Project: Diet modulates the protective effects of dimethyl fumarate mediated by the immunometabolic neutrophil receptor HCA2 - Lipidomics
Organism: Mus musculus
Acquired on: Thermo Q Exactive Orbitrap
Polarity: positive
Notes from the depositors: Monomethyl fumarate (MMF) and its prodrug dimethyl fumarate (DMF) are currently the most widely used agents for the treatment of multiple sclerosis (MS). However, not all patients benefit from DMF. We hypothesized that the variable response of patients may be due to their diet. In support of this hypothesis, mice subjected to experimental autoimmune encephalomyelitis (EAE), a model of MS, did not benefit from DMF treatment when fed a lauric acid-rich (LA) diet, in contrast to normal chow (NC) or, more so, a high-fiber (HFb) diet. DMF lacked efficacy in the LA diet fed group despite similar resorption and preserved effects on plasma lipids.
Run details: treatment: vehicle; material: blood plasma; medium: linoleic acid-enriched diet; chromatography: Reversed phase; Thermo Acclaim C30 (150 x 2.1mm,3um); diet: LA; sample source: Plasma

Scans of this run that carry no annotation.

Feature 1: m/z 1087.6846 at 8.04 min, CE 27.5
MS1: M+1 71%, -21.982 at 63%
1087.692=1000; 884.601=114; 772.890=67; 217.243=55; 120.855=53; 91.952=233; 87.885=50

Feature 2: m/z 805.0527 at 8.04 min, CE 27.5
745.481=76; 622.490=127; 621.487=459; 599.504=146; 465.239=52; 184.074=109; 146.982=1000; 95.086=44; 91.950=44; 86.097=291; 81.070=42; 67.055=37

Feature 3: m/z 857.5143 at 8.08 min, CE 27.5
283.020=57; 185.077=117; 184.074=1000; 86.097=50

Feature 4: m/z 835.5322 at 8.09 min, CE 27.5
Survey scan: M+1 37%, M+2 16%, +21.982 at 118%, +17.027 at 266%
186.078=187; 185.078=283; 184.074=1000; 91.953=53; 86.097=54

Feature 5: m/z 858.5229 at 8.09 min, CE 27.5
283.020=99; 186.079=68; 185.078=210; 184.074=1000; 86.097=58

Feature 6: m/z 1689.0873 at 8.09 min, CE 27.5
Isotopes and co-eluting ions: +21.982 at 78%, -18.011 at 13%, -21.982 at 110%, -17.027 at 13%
1174.042=277; 693.090=323; 621.488=1000; 484.889=276; 448.414=251; 199.557=187; 184.074=939; 173.652=177; 146.982=620; 133.455=162

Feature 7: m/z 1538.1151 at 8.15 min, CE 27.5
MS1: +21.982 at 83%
1439.143=48; 1278.998=57; 1013.579=52; 801.097=47; 743.781=47; 623.951=45; 592.242=49; 313.669=49; 264.267=51; 261.230=45; 246.978=44; 231.736=45; 185.078=93; 184.074=1000; 137.433=43; 127.188=43

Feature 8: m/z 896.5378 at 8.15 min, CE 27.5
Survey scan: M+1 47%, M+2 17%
828.544=90; 769.490=312; 645.487=1000; 362.159=70; 327.940=75; 241.088=85; 176.015=73; 146.982=529; 128.913=65; 91.952=620; 86.097=362

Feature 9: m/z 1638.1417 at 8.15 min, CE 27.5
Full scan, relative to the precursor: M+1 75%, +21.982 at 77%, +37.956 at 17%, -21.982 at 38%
949.195=94; 545.073=81; 513.489=76; 407.196=79; 382.216=72; 347.834=86; 241.543=58; 197.025=56; 184.074=1000; 167.414=49; 146.982=130; 139.223=44; 136.140=46; 125.434=41; 121.638=47

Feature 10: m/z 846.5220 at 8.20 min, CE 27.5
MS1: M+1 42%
778.539=235; 719.466=371; 719.351=32; 595.472=1000; 573.490=181; 463.222=42; 313.274=43; 222.015=79; 184.074=172; 146.982=836; 91.952=67; 89.060=40; 86.097=377

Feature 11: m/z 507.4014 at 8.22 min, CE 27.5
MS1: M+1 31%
507.402=1000; 324.847=100; 91.955=173; 91.949=192; 78.871=86; 69.934=92; 63.907=92; 56.899=73

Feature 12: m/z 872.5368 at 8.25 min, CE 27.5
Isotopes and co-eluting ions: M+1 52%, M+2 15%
804.551=211; 745.480=388; 689.502=36; 621.487=1000; 599.504=235; 465.240=30; 188.009=31; 146.982=947; 91.952=96; 91.947=31; 86.097=361; 69.054=47

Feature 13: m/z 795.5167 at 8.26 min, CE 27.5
185.078=124; 184.074=1000; 86.097=64

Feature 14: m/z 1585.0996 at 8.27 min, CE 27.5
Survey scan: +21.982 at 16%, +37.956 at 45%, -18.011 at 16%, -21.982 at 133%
1273.027=355; 1085.609=314; 778.542=360; 770.490=397; 742.172=329; 719.450=336; 672.522=328; 645.488=715; 595.474=1000; 452.100=265; 405.508=245; 342.989=236; 323.119=264; 292.432=266; 280.052=228; 257.302=215; 233.175=181; 184.074=259; 153.417=176; 146.982=765; 127.186=152

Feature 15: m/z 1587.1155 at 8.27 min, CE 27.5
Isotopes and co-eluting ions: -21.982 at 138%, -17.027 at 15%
805.556=375; 804.552=397; 746.482=532; 745.484=407; 622.493=653; 621.488=888; 599.508=298; 596.478=278; 595.471=531; 198.089=244; 184.073=537; 153.245=119; 146.982=1000; 131.633=118; 117.122=114

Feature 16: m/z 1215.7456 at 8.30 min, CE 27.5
1215.756=1000; 803.276=126; 719.470=94; 595.466=115; 442.914=92; 318.808=89; 155.982=82; 146.983=207; 97.923=77; 91.956=186; 91.949=493; 86.097=131

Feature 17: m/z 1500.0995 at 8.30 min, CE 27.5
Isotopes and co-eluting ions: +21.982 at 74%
1020.198=32; 743.165=31; 531.905=30; 262.802=32; 185.077=47; 184.074=1000; 179.071=32; 167.002=31; 125.001=40

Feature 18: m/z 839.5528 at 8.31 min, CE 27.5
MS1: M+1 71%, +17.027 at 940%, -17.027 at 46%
788.995=406; 376.443=360; 184.075=600; 146.983=452; 108.904=366; 91.949=1000

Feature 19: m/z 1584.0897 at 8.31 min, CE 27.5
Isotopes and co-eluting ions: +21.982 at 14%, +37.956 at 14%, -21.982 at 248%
828.559=258; 778.536=220; 769.479=343; 719.475=343; 645.487=1000; 623.512=103; 621.488=112; 595.472=916; 573.489=127; 337.614=62; 284.182=59; 265.125=60; 250.363=56; 228.659=64; 198.089=130; 184.074=276; 169.723=43; 147.209=52; 146.982=436; 135.063=54; 128.425=56; 122.316=42

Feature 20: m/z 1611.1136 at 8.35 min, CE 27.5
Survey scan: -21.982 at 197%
830.559=30; 829.564=84; 828.548=113; 806.583=58; 805.556=52; 804.555=58; 770.486=107; 769.477=171; 746.486=48; 745.481=80; 671.504=31; 647.499=78; 646.490=284; 645.488=517; 623.504=54; 622.486=88; 621.485=197; 596.480=44; 595.473=71; 198.089=55; 184.074=1000; 146.982=255

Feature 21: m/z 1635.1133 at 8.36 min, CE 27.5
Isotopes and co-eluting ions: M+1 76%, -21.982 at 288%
829.556=117; 828.555=168; 770.483=202; 769.480=321; 646.490=542; 645.487=1000; 624.506=56; 623.505=106; 513.237=32; 198.089=46; 146.982=244

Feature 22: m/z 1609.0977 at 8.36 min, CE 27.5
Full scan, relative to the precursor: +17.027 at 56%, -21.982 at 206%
828.553=239; 806.280=127; 769.484=378; 666.483=186; 646.494=159; 645.488=1000; 623.510=154; 595.470=206; 542.493=171; 467.980=107; 419.028=100; 311.072=93; 304.464=117; 273.385=98; 212.101=96; 188.797=81; 184.074=988; 146.982=254; 124.542=61

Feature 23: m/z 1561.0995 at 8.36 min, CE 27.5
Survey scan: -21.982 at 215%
1088.461=58; 770.493=43; 726.566=54; 725.563=63; 667.493=61; 666.484=126; 646.494=64; 645.486=83; 601.135=41; 542.496=174; 453.813=41; 370.580=43; 263.095=34; 198.090=58; 185.077=36; 184.074=1000; 146.982=78; 125.000=34

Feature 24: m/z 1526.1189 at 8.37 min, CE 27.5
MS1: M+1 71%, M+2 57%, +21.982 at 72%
1486.325=55; 1115.135=70; 673.854=57; 184.074=1000; 132.392=44; 105.363=46

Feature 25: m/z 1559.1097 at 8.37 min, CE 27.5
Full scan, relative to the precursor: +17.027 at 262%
1076.922=194; 829.567=248; 828.555=217; 770.495=275; 769.486=408; 725.565=263; 719.470=231; 667.491=294; 666.486=829; 646.494=626; 645.485=1000; 595.476=420; 544.512=190; 543.499=615; 542.495=807; 534.582=165; 424.017=161; 374.256=139; 360.851=153; 198.090=137; 184.074=692; 146.982=641

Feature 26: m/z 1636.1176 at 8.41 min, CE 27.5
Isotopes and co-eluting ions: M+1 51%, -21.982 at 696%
830.564=73; 829.556=187; 828.554=147; 771.485=147; 770.483=354; 769.479=326; 647.495=378; 646.491=942; 645.488=1000; 625.517=46; 624.507=73; 623.506=102; 198.090=87; 184.074=312; 146.982=340

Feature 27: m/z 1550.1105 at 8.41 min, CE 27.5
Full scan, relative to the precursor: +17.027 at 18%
184.074=1000; 125.000=32

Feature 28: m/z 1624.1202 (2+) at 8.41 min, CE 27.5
1165.135=64; 830.561=66; 829.551=324; 828.555=612; 807.578=111; 806.576=312; 771.494=86; 770.484=324; 769.483=508; 647.492=73; 646.494=468; 645.487=1000; 623.509=87; 573.961=52; 551.336=60; 550.333=246; 509.235=53; 478.331=102; 410.551=45; 323.322=46; 269.118=51; 247.964=41

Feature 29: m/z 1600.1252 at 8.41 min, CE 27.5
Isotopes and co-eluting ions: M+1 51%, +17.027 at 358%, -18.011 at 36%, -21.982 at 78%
1318.664=69; 960.353=75; 709.835=58; 666.485=89; 646.493=63; 645.487=188; 581.897=66; 542.496=82; 403.196=62; 370.261=63; 297.493=50; 259.019=48; 230.443=42; 198.089=48; 184.074=1000; 178.584=41; 160.361=37; 152.220=36; 146.982=61

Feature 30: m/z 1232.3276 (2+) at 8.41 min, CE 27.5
984.181=40; 983.181=35; 830.568=54; 829.548=206; 828.554=251; 771.493=52; 770.484=253; 769.482=484; 647.497=74; 646.491=580; 645.488=1000; 624.510=52; 623.509=120; 467.202=32

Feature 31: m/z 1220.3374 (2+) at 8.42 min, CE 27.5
1359.493=166; 829.559=149; 828.558=204; 770.482=197; 769.483=271; 734.103=152; 733.799=138; 646.492=309; 645.486=537; 184.856=95; 184.074=1000; 182.330=91; 182.184=77

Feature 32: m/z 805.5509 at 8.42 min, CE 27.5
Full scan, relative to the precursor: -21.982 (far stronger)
184.074=1000; 91.954=104; 91.948=41; 86.097=53

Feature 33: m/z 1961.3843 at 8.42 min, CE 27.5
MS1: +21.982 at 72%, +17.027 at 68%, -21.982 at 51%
1377.690=153; 1358.788=146; 839.856=143; 829.559=140; 828.555=423; 778.521=137; 770.483=151; 769.481=549; 725.560=253; 667.491=167; 666.487=626; 646.494=337; 645.488=1000; 595.472=232; 542.494=561; 373.650=126; 340.474=105; 274.115=95; 198.090=194; 184.073=480; 146.982=268

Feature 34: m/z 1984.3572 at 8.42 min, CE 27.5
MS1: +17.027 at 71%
1721.580=68; 1153.811=68; 985.853=67; 666.489=70; 645.487=104; 594.273=57; 550.327=59; 542.496=63; 478.330=108; 453.215=54; 440.599=48; 307.321=51; 235.233=52; 224.230=44; 198.089=82; 184.074=1000; 171.177=44; 164.708=40; 152.693=44; 140.151=34; 140.114=35

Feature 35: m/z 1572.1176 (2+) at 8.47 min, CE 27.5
2491.983=149; 1074.672=103; 829.555=150; 828.551=539; 806.580=335; 804.549=124; 770.484=230; 769.478=737; 726.564=144; 725.558=371; 667.496=119; 666.484=554; 646.492=277; 645.485=1000; 606.056=90; 554.562=89; 543.500=115; 542.493=556; 507.913=174; 507.496=90; 478.333=96; 388.463=99

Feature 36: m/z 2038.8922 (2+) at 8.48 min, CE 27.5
2647.498=54; 2454.871=49; 2234.718=50; 1033.291=48; 854.573=60; 830.564=105; 829.561=361; 828.555=674; 806.572=57; 771.486=85; 770.484=316; 769.479=635; 725.568=69; 671.511=61; 666.491=63; 647.498=108; 646.491=474; 645.589=71; 645.488=1000; 624.511=56; 623.510=117; 513.245=48

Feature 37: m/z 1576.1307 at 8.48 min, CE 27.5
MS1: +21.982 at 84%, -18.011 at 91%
198.090=34; 185.077=57; 184.074=1000

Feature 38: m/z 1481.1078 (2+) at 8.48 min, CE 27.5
2122.935=124; 828.558=125; 778.534=92; 769.479=153; 726.567=293; 725.557=796; 667.492=278; 666.485=1000; 645.488=228; 595.474=119; 543.498=234; 542.492=813; 453.550=78; 442.660=72; 431.997=70; 307.479=71; 284.701=58; 277.728=70; 265.052=54; 226.839=57; 219.092=67

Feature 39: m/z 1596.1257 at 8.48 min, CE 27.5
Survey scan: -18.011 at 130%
1149.775=155; 1122.250=146; 854.575=245; 828.553=207; 795.497=205; 769.472=553; 725.567=247; 685.305=138; 671.507=475; 667.490=146; 666.483=553; 646.491=315; 645.488=1000; 623.508=198; 543.504=138; 542.490=591; 353.553=124; 184.074=569; 170.372=92; 148.379=74; 146.982=433; 133.476=83

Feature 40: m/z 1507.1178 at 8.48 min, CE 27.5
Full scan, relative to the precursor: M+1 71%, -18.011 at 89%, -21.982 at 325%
725.557=340; 666.479=554; 621.484=325; 558.284=142; 542.493=994; 503.773=151; 240.057=170; 193.857=140; 187.220=136; 185.078=160; 184.074=1000; 171.573=134; 164.056=157; 120.910=124

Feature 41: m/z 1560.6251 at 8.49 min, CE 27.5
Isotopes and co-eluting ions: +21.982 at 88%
1365.888=115; 795.503=204; 671.501=574; 669.449=202; 666.490=128; 645.492=136; 590.158=90; 545.457=363; 543.498=210; 542.497=160; 523.474=205; 418.157=89; 282.430=84; 274.641=73; 184.074=1000; 146.982=573; 134.670=54; 122.169=55

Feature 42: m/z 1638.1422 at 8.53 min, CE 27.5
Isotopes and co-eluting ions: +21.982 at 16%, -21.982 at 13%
184.074=1000

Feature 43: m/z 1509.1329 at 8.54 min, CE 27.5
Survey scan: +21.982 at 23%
184.074=1000; 125.000=33

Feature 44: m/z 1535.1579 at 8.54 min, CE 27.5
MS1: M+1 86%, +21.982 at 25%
646.490=44; 645.488=49; 184.074=1000; 146.982=79; 125.000=39

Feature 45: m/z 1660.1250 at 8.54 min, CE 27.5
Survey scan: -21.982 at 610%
1040.072=39; 855.574=111; 854.568=162; 829.557=120; 828.559=166; 796.497=173; 795.493=221; 770.486=203; 769.482=354; 672.508=534; 671.503=1000; 650.526=47; 649.528=74; 646.490=566; 645.488=933; 624.509=75; 623.508=92; 513.240=44; 407.992=37; 198.089=82; 184.073=60; 146.982=454

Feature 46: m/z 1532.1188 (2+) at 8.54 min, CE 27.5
829.559=248; 828.554=325; 781.647=35; 770.486=179; 769.482=339; 726.564=331; 725.559=541; 667.490=551; 666.485=1000; 646.490=387; 645.488=475; 624.508=53; 623.508=32; 589.813=41; 543.496=385; 542.492=808; 427.102=32

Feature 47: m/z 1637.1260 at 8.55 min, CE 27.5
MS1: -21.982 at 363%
830.563=59; 829.554=56; 828.555=52; 798.138=42; 796.508=40; 795.498=45; 771.493=103; 770.482=133; 769.479=121; 672.512=76; 671.504=174; 648.504=62; 647.497=216; 646.490=347; 645.487=387; 623.512=60; 622.491=46; 621.487=91; 198.089=72; 185.077=39; 184.074=1000; 146.982=222

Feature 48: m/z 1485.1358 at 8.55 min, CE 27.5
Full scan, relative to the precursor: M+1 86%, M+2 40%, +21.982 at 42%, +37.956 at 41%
184.074=1000; 146.983=33; 125.000=32

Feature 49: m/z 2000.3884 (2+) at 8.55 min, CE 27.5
1244.072=110; 855.574=203; 854.578=359; 829.562=326; 828.553=744; 796.509=156; 795.509=254; 771.494=148; 770.495=251; 769.484=646; 728.530=103; 725.562=321; 672.512=285; 671.502=533; 667.495=128; 666.485=510; 646.491=456; 645.487=1000; 623.509=190; 543.498=106; 542.497=297; 380.253=82

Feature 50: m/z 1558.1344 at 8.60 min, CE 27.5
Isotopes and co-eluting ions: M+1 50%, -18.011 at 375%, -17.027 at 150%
796.502=188; 795.502=180; 726.572=152; 701.564=309; 672.513=470; 671.503=501; 667.481=486; 666.487=810; 577.569=409; 543.492=517; 542.490=1000; 531.685=109; 424.178=118; 407.958=120; 362.158=104; 231.505=81; 184.074=650; 146.981=314; 121.187=61; 115.910=68

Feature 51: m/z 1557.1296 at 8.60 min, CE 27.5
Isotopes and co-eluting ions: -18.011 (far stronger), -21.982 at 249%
795.494=161; 725.564=289; 701.560=143; 671.503=519; 666.485=730; 542.493=1000; 290.788=64; 190.571=64; 184.074=537; 174.461=50; 146.982=215; 144.630=45; 110.984=43

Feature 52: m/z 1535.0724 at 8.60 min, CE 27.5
770.480=31; 769.483=41; 728.523=36; 669.446=32; 646.489=76; 645.487=89; 545.455=52; 523.469=30; 198.089=31; 184.074=1000; 146.982=139; 125.000=39

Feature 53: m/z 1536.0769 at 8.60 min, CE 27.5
646.492=34; 645.485=37; 621.489=33; 185.077=38; 184.074=1000; 146.982=94; 125.001=35

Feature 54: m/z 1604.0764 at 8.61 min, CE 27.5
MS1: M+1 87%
671.505=71; 645.489=74; 621.486=44; 419.666=40; 367.969=32; 310.724=31; 275.833=43; 198.089=38; 184.074=1000; 146.981=83

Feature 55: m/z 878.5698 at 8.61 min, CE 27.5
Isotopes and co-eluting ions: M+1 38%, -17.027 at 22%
752.146=331; 695.409=420; 460.408=381; 286.276=316; 221.202=337; 91.954=1000; 64.042=309

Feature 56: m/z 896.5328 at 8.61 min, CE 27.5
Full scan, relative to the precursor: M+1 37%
828.551=121; 769.473=316; 697.034=92; 645.488=1000; 209.150=78; 171.217=78; 146.982=512; 125.853=90; 116.855=83; 109.849=75; 91.956=188; 91.950=559; 88.959=79; 86.097=240

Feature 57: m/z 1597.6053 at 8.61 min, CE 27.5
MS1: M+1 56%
1350.143=242; 769.478=257; 671.504=454; 646.498=269; 645.491=960; 577.569=393; 545.463=210; 439.951=193; 421.496=180; 302.046=189; 262.408=162; 260.818=162; 247.575=190; 237.895=165; 207.997=172; 184.074=1000; 146.982=534; 122.096=123; 113.784=101; 111.532=112

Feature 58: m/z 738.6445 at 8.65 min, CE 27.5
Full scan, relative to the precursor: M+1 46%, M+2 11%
184.074=1000; 86.097=37

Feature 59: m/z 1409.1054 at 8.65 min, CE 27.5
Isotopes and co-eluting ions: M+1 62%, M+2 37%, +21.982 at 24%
812.181=32; 184.074=1000; 125.001=34

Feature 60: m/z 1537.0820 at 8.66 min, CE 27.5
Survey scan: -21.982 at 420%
1233.364=30; 804.557=31; 755.535=64; 754.536=113; 746.480=35; 745.468=32; 696.465=60; 695.461=98; 672.505=49; 671.502=79; 646.491=30; 622.489=80; 621.483=83; 572.475=116; 571.471=244; 549.488=128; 198.090=74; 185.077=66; 184.074=1000; 146.982=468; 125.000=38
